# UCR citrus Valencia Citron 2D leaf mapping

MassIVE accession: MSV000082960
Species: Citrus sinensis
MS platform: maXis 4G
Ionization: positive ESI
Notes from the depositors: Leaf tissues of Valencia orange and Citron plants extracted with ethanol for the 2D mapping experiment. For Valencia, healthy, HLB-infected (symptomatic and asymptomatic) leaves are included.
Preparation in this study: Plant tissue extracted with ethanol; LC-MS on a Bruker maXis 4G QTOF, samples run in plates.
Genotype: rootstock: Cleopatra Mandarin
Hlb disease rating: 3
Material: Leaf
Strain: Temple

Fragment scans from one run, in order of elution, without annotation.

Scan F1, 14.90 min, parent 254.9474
mz 213.922 | rel 100; mz 234.946 | rel 43; mz 254.945 | rel 41; mz 231.929 | rel 32; mz 213.899 | rel 18; mz 227.902 | rel 15; mz 169.930 | rel 15; mz 228.009 | rel 14; mz 171.022 | rel 11; mz 167.134 | rel 11; mz 213.101 | rel 11; mz 236.939 | rel 10; mz 195.919 | rel 10; mz 172.053 | rel 9

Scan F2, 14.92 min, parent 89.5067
mz 87.003 | rel 100; mz 77.998 | rel 7; mz 86.006 | rel 6

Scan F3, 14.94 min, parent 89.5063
mz 87.003 | rel 100; mz 77.998 | rel 5; mz 86.008 | rel 3; mz 79.018 | rel 2

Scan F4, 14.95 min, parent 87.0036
mz 87.003 | rel 100; mz 78.862 | rel 7

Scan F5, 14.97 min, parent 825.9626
mz 825.966 | rel 100; mz 469.900 | rel 14; mz 263.899 | rel 14; mz 736.387 | rel 14; mz 581.940 | rel 12; mz 469.930 | rel 12; mz 822.025 | rel 11; mz 727.596 | rel 11; mz 583.930 | rel 10; mz 688.516 | rel 10; mz 633.544 | rel 9; mz 754.252 | rel 9; mz 741.623 | rel 9; mz 705.586 | rel 8

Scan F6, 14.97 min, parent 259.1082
mz 201.051 | rel 100; mz 229.048 | rel 63; mz 227.070 | rel 58; mz 117.068 | rel 34; mz 91.052 | rel 30; mz 144.056 | rel 30; mz 234.954 | rel 30; mz 243.061 | rel 29; mz 213.062 | rel 28; mz 237.902 | rel 28; mz 199.079 | rel 28; mz 131.047 | rel 27; mz 156.043 | rel 25; mz 162.063 | rel 21

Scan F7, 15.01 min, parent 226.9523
mz 181.949 | rel 100; mz 163.939 | rel 84; mz 204.967 | rel 41; mz 161.942 | rel 34; mz 186.954 | rel 25; mz 142.965 | rel 22; mz 129.073 | rel 21; mz 182.947 | rel 20; mz 128.946 | rel 19; mz 118.941 | rel 17; mz 114.969 | rel 17; mz 136.945 | rel 16; mz 184.970 | rel 14; mz 139.061 | rel 13
